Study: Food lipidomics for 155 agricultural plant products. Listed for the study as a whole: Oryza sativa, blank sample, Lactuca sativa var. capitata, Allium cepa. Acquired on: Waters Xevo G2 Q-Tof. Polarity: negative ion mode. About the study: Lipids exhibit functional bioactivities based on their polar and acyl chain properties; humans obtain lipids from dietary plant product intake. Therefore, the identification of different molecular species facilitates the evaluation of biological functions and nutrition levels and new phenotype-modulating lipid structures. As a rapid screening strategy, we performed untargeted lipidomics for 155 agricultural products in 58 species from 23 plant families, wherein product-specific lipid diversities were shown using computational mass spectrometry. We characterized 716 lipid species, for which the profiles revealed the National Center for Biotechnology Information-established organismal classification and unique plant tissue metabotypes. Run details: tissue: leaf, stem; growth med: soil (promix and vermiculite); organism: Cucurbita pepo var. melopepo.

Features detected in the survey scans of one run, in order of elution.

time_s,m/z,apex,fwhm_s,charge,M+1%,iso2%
178,606.4120,7.1e2,2,-,-,-
178,858.5437,4.0e2,3,-,-,-
178,949.4909,3.8e2,2,-,-,-
178,697.4808,2.7e2,2,-,-,-
178,410.1810,2.2e2,1,-,-,-
178,100.9341,8.4e2,11,-,-,-
178,101.9338,2.0e2,4,-,-,-
179,831.5005,5.5e2,3,-,-,-
179,162.8423,2.6e2,1,-,-,-
179,608.3743,4.8e2,2,-,-,-
179,124.0480,2.9e2,1,-,-,-
179,320.7203,2.4e2,2,-,-,-
179,757.4676,3.7e2,3,-,-,-
179,775.5427,2.5e2,2,-,-,-
179,142.8834,2.3e2,2,-,-,-
180,257.8212,3.7e2,3,-,-,-
180,847.4996,5.2e2,3,-,-,-
180,857.5560,5.2e2,2,-,-,-
180,282.2495,4.6e2,4,-,-,-
180,610.3774,1.9e2,5,-,-,-
180,857.5109,7.3e2,2,-,-,-
180,221.8421,5.0e2,3,-,-,-
180,691.4381,4.6e2,2,-,-,-
180,606.4191,2.1e2,2,-,-,-
181,609.3800,7.1e2,1,-,-,-
181,936.5730,3.2e2,2,-,-,-
181,693.4504,6.5e2,6,-,-,-
181,695.4554,5.0e2,1,-,-,-
181,672.4714,3.5e2,5,-,-,-
181,856.5349,5.8e2,2,-,-,-
181,160.8434,4.3e2,4,-,-,-
182,199.8043,4.7e2,4,-,-,-
182,255.8244,4.7e2,4,-,-,-
182,137.0102,2.6e2,4,-,-,-
182,774.5480,3.4e2,2,-,-,-
182,728.5405,2.7e2,2,-,-,-
182,125.0372,2.2e2,4,-,-,-
182,695.4713,2.9e2,2,-,-,-
182,134.0358,2.7e2,3,-,-,-
182,221.8454,6.8e2,2,-,-,-
183,261.8957,2.9e2,2,-,-,-
183,670.4666,3.4e2,3,-,-,-
183,860.5579,5.5e2,1,-,-,-
183,820.5408,3.5e2,3,-,-,-
184,199.8087,5.9e2,2,-,-,-
184,842.5521,4.8e2,1,1,52,-
184,144.8829,4.7e2,3,-,-,-
184,872.5597,2.9e2,3,-,-,-
184,605.4077,7.3e2,3,-,-,-
184,946.5921,6.1e2,3,-,-,-
184,856.5347,4.6e2,2,-,-,-
184,672.4807,3.3e2,1,-,-,-
184,839.4690,6.7e2,2,1,82,-
184,793.5045,5.3e2,2,-,-,-
184,257.8189,3.6e2,5,-,-,-
185,694.4608,2.6e2,5,-,-,-
185,695.4631,2.4e2,2,-,-,-
185,158.9763,6.6e2,7,-,-,-
185,671.4637,4.5e2,9,-,-,-
186,811.4736,7.0e2,4,-,-,-
186,822.5194,3.7e2,3,-,-,-
186,794.5162,2.7e2,3,-,-,-
186,139.0121,2.5e2,3,-,-,-
186,199.8055,5.6e2,8,-,-,-
186,813.4722,2.4e2,2,-,-,-
187,634.4494,2.1e2,5,-,-,-
187,728.4865,3.4e2,3,-,-,-
187,320.7198,2.7e2,4,-,-,-
188,827.4939,7.4e2,2,-,-,-
188,824.5449,3.8e2,5,-,-,-
188,137.0096,3.4e2,4,-,-,-
188,821.5381,4.4e2,3,-,-,-
189,670.4582,4.6e2,6,-,-,-
189,820.5374,4.3e2,2,-,-,-
189,729.4897,2.2e2,4,-,-,-
189,713.4426,1.9e2,3,-,-,-
190,100.9330,8.1e2,7,-,-,-
190,197.8060,6.2e2,7,-,-,-
191,221.8434,3.4e2,5,-,-,-
191,981.3451,3.2e2,5,-,-,-
192,922.6129,4.4e2,5,1,83,-
192,905.4599,4.0e2,6,-,-,-
192,884.5719,2.8e2,4,-,-,-
192,906.6161,2.6e2,6,-,-,-
193,922.5958,7.9e2,8,1,46,-
193,842.4919,5.2e2,5,-,-,-
195,805.5046,2.6e2,6,-,-,-
196,819.5550,7.8e2,8,1,38,-
196,634.4402,5.8e2,3,-,-,-
196,636.4125,3.9e2,4,-,-,-
196,320.7168,3.5e2,11,-,-,-
198,219.8471,3.5e2,7,-,-,-
198,634.4520,3.1e2,7,-,-,-
198,863.4384,2.8e2,5,-,-,-
199,695.4664,4.2e2,3,-,-,-
199,795.5228,2.9e2,7,-,-,-
200,691.4344,5.3e2,13,-,-,-
200,638.4218,4.2e2,5,-,-,-
200,728.4875,2.2e2,7,-,-,-
200,759.4864,2.1e2,3,-,-,-
201,693.4498,7.2e2,4,-,-,-
201,144.8848,3.0e2,4,-,-,-
201,664.4623,2.9e2,4,-,-,-
201,106.0407,2.6e2,4,-,-,-
202,787.5026,7.4e2,5,-,-,-
203,100.9310,6.9e2,6,-,-,-
203,907.4813,4.8e2,4,-,-,-
203,818.4907,5.6e2,3,-,-,-
203,979.5598,5.4e2,5,-,-,-
204,195.8153,5.1e2,6,-,-,-
204,970.5679,3.2e2,6,-,-,-
205,197.8057,7.5e2,5,-,-,-
205,199.7999,4.2e2,3,-,-,-
205,320.7136,3.3e2,9,-,-,-
205,1007.5364,2.3e2,4,-,-,-
206,679.4446,5.8e2,5,-,-,-
206,727.4621,5.0e2,3,1,57,-
206,946.5468,4.9e2,4,-,-,-
206,771.5138,4.8e2,5,1,47,-
206,636.4498,3.7e2,7,-,-,-
206,910.5514,3.3e2,2,-,-,-
206,697.4786,3.1e2,4,-,-,-
206,672.4702,2.8e2,5,-,-,-
206,843.4931,6.7e2,3,-,-,-
206,221.8413,4.3e2,2,-,-,-
206,741.4561,7.8e2,4,-,-,-
206,982.5757,4.7e2,6,-,-,-
206,144.8806,4.2e2,11,-,-,-
206,142.8801,3.2e2,10,-,-,-
207,999.5582,7.5e2,2,-,-,-
207,721.4755,5.5e2,2,-,-,-
207,695.4684,3.5e2,4,-,-,-
207,1182.8570,2.2e2,2,-,-,-
207,979.5805,3.5e2,3,-,-,-
208,729.4712,7.6e2,5,-,-,-
208,832.5217,3.2e2,2,-,-,-
208,796.5081,5.2e2,9,-,-,-
208,624.4571,3.7e2,5,-,-,-
208,277.2148,3.4e2,10,-,-,-
210,973.5427,6.2e2,8,-,-,-
210,1033.5565,5.1e2,6,-,-,-
210,821.5171,3.3e2,12,-,-,-
212,843.5076,8.3e2,10,-,-,-
212,1449.9371,7.6e2,10,-,-,-
218,1491.9926,6.9e2,7,-,-,-
218,144.8902,2.4e2,9,-,-,-
218,764.5034,1.9e2,9,-,-,-
219,767.5204,7.0e2,7,-,-,-
219,671.4594,3.0e2,13,-,-,-
224,850.5576,5.7e2,14,-,-,-
227,158.9733,8.1e2,8,-,-,-
227,100.9324,4.0e2,17,-,-,-
229,860.5440,7.7e2,10,-,-,-
230,963.6055,7.0e2,6,-,-,-
234,1463.0645,7.9e2,16,-,-,-
234,762.5027,3.7e2,10,-,-,-
236,771.5170,8.1e2,12,-,-,-
236,1479.0575,5.1e2,6,-,-,-
236,1472.0578,4.5e2,16,-,-,-
238,1578.0747,7.1e2,6,-,-,-
238,1524.0485,7.0e2,16,-,-,-
241,1495.0478,8.2e2,10,-,-,-
241,1434.0102,6.8e2,12,-,-,-
241,700.4986,5.3e2,12,-,-,-
241,1582.1151,4.2e2,20,1,44,-
245,109.0395,7.1e2,23,-,-,-
245,865.5614,5.6e2,8,-,-,-
245,598.5057,4.6e2,4,-,-,-
246,818.5460,3.5e2,6,-,-,-
247,853.5750,6.7e2,12,-,-,-
247,736.5228,5.7e2,4,-,-,-
247,734.4809,2.9e2,15,-,-,-
247,759.5146,2.6e2,9,-,-,-
248,849.5060,6.6e2,5,-,-,-
248,967.5021,4.6e2,6,-,-,-
248,100.9324,4.6e2,8,-,-,-
249,726.5080,8.6e2,8,-,-,-
249,1415.0247,4.9e2,7,-,-,-
249,1470.0755,4.9e2,8,-,-,-
249,1412.0184,3.5e2,11,-,-,-
249,919.6631,3.0e2,4,-,-,-
249,1475.0599,2.4e2,8,-,-,-
249,1562.1257,2.1e2,11,-,-,-
255,977.5975,3.7e2,13,-,-,-
256,1498.0750,7.6e2,7,1,115,-
256,842.5873,6.9e2,8,1,40,-
256,774.5379,5.6e2,14,-,-,-
256,773.5485,5.6e2,8,-,-,-
256,1530.1053,4.6e2,4,-,-,-
256,854.5269,3.4e2,15,-,-,-
257,1508.1088,7.4e2,3,-,-,-
257,814.5644,5.7e2,7,-,-,-
257,793.5432,3.6e2,9,-,-,-
257,881.5460,2.7e2,6,-,-,-
257,1586.1124,2.6e2,7,-,-,-
258,965.6281,6.1e2,8,-,-,-
258,983.5054,4.3e2,9,-,-,-
258,953.6144,3.8e2,4,-,-,-
259,1533.1112,6.7e2,6,1,66,-
259,819.5475,5.1e2,4,1,82,-
261,1524.1038,7.9e2,6,-,-,-
261,769.5618,6.7e2,6,-,-,-
261,775.5513,6.3e2,6,-,-,-
261,845.5773,6.1e2,8,-,-,-
261,896.5713,3.5e2,6,-,-,-
262,137.0120,5.4e2,7,-,-,-
262,672.4567,3.8e2,10,-,-,-
264,142.8822,3.8e2,9,-,-,-
266,1005.4841,6.1e2,9,-,-,-
266,1006.5467,4.3e2,7,-,-,-
266,1044.5663,2.0e2,8,-,-,-
267,983.4865,4.4e2,7,-,-,-
267,670.4501,4.0e2,8,-,-,-
267,1083.3575,3.9e2,3,-,-,-
268,1086.3686,7.7e2,5,-,-,-
268,955.1732,3.0e2,5,-,-,-
268,322.7224,2.5e2,9,-,-,-
268,972.5251,2.5e2,11,-,-,-
269,670.4696,5.3e2,5,-,-,-
270,995.5281,6.5e2,6,-,-,-
270,994.5347,5.3e2,6,-,-,-
270,1005.5295,4.7e2,9,-,-,-
270,144.8823,2.9e2,15,-,-,-
270,974.5247,2.6e2,8,-,-,-
271,199.8062,6.7e2,8,-,-,-
271,411.3901,6.1e2,7,-,-,-
271,997.5181,4.2e2,5,-,-,-
271,1014.5558,4.1e2,13,1,75,-
271,1009.5167,3.4e2,7,-,-,-
271,219.8453,3.4e2,5,-,-,-
271,1021.5194,3.1e2,9,-,-,-
272,685.4825,2.5e2,9,-,-,-
273,854.5973,4.4e2,4,-,-,-
273,693.4448,4.0e2,7,-,-,-
273,320.7165,3.7e2,9,-,-,-
273,940.5612,2.7e2,7,-,-,-
273,779.5649,2.0e2,4,-,-,-
274,671.4617,6.5e2,10,-,-,-
274,844.5886,5.5e2,4,-,-,-
274,819.5408,4.7e2,7,-,-,-
274,744.5437,3.1e2,4,-,-,-
275,158.9751,5.0e2,8,-,-,-
275,941.5125,4.6e2,2,-,-,-
275,803.5584,7.9e2,4,-,-,-
275,852.5910,7.6e2,2,-,-,-
275,822.5456,7.1e2,7,-,-,-
275,776.5537,4.7e2,4,-,-,-
275,923.6369,4.6e2,4,-,-,-
275,869.5940,4.3e2,3,-,-,-
275,322.7189,2.6e2,6,-,-,-
276,691.4356,4.4e2,6,-,-,-
276,712.4964,4.1e2,1,-,-,-
276,824.5427,4.0e2,17,-,-,-
276,898.5868,5.2e2,5,-,-,-
277,670.4555,3.6e2,3,-,-,-
277,672.4702,2.2e2,8,-,-,-
277,852.6073,3.7e2,3,-,-,-
277,124.0500,2.7e2,7,-,-,-
277,883.5536,2.3e2,3,-,-,-
277,749.5430,2.2e2,3,-,-,-
277,1006.6191,2.0e2,4,-,-,-
278,506.4284,8.3e2,5,-,-,-
278,792.5373,5.0e2,6,-,-,-
278,426.4009,4.4e2,3,-,-,-
278,827.5681,3.4e2,5,-,-,-
278,771.5549,2.6e2,4,-,-,-
278,822.5450,5.6e2,5,-,-,-
278,806.5902,3.5e2,3,-,-,-
278,697.4847,3.0e2,5,-,-,-
279,425.4007,8.4e2,5,-,-,-
280,882.5478,6.3e2,12,-,-,-
280,715.5243,5.5e2,5,-,-,-
280,847.5743,5.0e2,4,-,-,-
280,791.5441,4.9e2,6,-,-,-
280,692.4403,2.8e2,7,-,-,-
280,683.4626,2.8e2,6,-,-,-
280,574.4854,2.7e2,5,-,-,-
280,485.2801,2.7e2,3,-,-,-
280,123.0558,2.0e2,6,-,-,-
281,819.5498,2.2e2,4,-,-,-
282,199.8041,6.7e2,5,-,-,-
282,1021.5171,4.7e2,5,-,-,-
282,951.7488,4.5e2,5,-,-,-
282,981.5356,3.5e2,7,1,68,-
282,1002.5286,7.8e2,5,-,-,-
282,1019.5102,6.8e2,5,-,-,-
282,997.5304,4.5e2,8,-,-,-
282,1045.5416,3.9e2,5,-,-,-
282,1005.4730,3.8e2,7,-,-,-
282,1024.5362,3.3e2,5,-,-,-
282,257.8235,2.3e2,7,-,-,-
283,1005.4959,7.9e2,7,-,-,-
283,1007.5118,5.4e2,6,-,-,-
283,1018.5414,5.3e2,3,-,-,-
284,1003.5564,6.6e2,7,-,-,-
284,221.8427,3.2e2,3,-,-,-
284,743.5624,2.4e2,8,-,-,-
285,820.5668,7.7e2,4,-,-,-
285,219.8425,4.6e2,6,-,-,-
286,818.5602,6.0e2,3,-,-,-
286,994.6924,4.6e2,7,-,-,-
286,803.5682,4.0e2,5,-,-,-
286,960.6850,3.7e2,10,-,-,-
286,801.5460,2.9e2,5,-,-,-
286,144.8824,3.1e2,9,-,-,-
287,994.4951,6.4e2,5,-,-,-
287,976.6265,5.4e2,5,-,-,-
287,993.5066,5.4e2,5,-,-,-
287,996.5038,4.6e2,10,-,-,-
287,915.6274,3.3e2,6,-,-,-
287,1586.2146,3.1e2,4,-,-,-
288,854.6057,7.2e2,6,1,25,-
288,873.5806,6.9e2,8,-,-,-
288,898.6832,6.5e2,4,-,-,-
288,794.5691,5.4e2,6,1,69,-
288,713.5162,2.2e2,7,-,-,-
288,915.5597,2.1e2,5,-,-,-
290,458.4442,7.2e2,5,-,-,-
290,635.4842,4.1e2,5,-,-,-
290,930.6414,2.7e2,7,-,-,-
290,945.6750,2.2e2,7,-,-,-
291,879.6481,6.5e2,6,1,28,-
291,571.4679,4.2e2,4,-,-,-
291,904.6542,3.4e2,6,-,-,-
291,695.4549,2.9e2,16,-,-,-
291,846.5923,2.3e2,4,-,-,-
292,819.5233,3.0e2,7,-,-,-
292,458.4341,8.6e2,3,-,-,-
292,776.6159,3.3e2,2,-,-,-
292,224.8991,2.8e2,2,-,-,-
292,1009.4433,2.0e2,3,-,-,-
292,831.5808,8.4e2,2,-,-,-
292,197.8080,6.5e2,3,-,-,-
292,960.5387,3.3e2,9,-,-,-
292,123.0537,3.1e2,2,-,-,-
292,870.5928,2.9e2,5,-,-,-
292,817.6491,2.7e2,8,-,-,-
292,697.4812,2.1e2,3,-,-,-
292,195.8127,5.4e2,6,-,-,-
292,940.5460,3.2e2,3,-,-,-
292,322.7167,2.7e2,2,-,-,-
292,696.4655,2.0e2,2,-,-,-
293,987.4879,5.7e2,4,-,-,-
293,745.5536,4.6e2,2,-,-,-
293,844.6536,4.5e2,2,-,-,-
293,137.0104,4.1e2,2,-,-,-
293,199.8026,3.8e2,5,-,-,-
293,973.5317,3.3e2,2,-,-,-
293,1014.5142,2.8e2,2,-,-,-
293,947.5876,2.1e2,2,-,-,-
293,999.5180,6.0e2,8,-,-,-
293,1012.5624,4.4e2,4,-,-,-
293,162.8417,2.5e2,2,-,-,-
293,1019.5386,2.5e2,4,-,-,-
293,106.0410,2.3e2,2,-,-,-
293,909.5748,2.1e2,4,-,-,-
294,1003.5174,3.6e2,5,-,-,-
295,195.8093,8.0e2,3,-,-,-
295,988.4914,7.0e2,5,-,-,-
295,1049.4921,5.4e2,5,-,-,-
295,736.6083,5.4e2,4,-,-,-
295,927.4927,4.5e2,4,-,-,-
295,695.4687,3.9e2,5,-,-,-
295,1020.5135,2.4e2,4,-,-,-
295,978.5381,2.1e2,5,-,-,-
295,698.6304,2.1e2,3,-,-,-
295,1050.4982,6.2e2,5,1,69,-
295,801.5464,5.9e2,5,-,-,-
296,142.8833,7.0e2,5,-,-,-
296,734.6049,6.4e2,5,-,-,-
296,381.3765,6.3e2,5,-,-,-
296,761.6220,5.6e2,3,-,-,-
296,744.6327,5.4e2,3,-,-,-
296,858.6174,4.8e2,5,-,-,-
296,985.5070,2.5e2,6,-,-,-
296,697.4907,2.3e2,2,-,-,-
297,836.6264,4.2e2,4,-,-,-
297,981.5267,3.2e2,3,-,-,-
297,712.4961,2.8e2,5,-,-,-
297,1012.5222,2.0e2,4,-,-,-
298,450.3478,5.8e2,2,-,-,-
298,804.5723,4.8e2,3,-,-,-
298,958.6338,4.7e2,2,-,-,-
298,912.6644,4.5e2,5,-,-,-
298,1112.4917,3.4e2,1,-,-,-
298,458.4411,3.3e2,1,-,-,-
298,996.5463,2.3e2,2,-,-,-
298,719.5003,2.1e2,2,-,-,-
298,123.0548,2.0e2,2,-,-,-
298,894.5969,5.5e2,2,-,-,-
298,986.5518,2.0e2,3,-,-,-
298,962.4893,4.2e2,2,-,-,-
298,1011.5238,3.8e2,2,-,-,-
298,939.5296,3.4e2,2,-,-,-
298,824.5378,2.9e2,1,-,-,-
298,144.8818,2.6e2,4,-,-,-
298,696.4774,2.1e2,2,-,-,-
298,106.0423,2.0e2,3,-,-,-
298,974.7046,8.2e2,5,1,94,-
298,830.5805,7.0e2,3,-,-,-
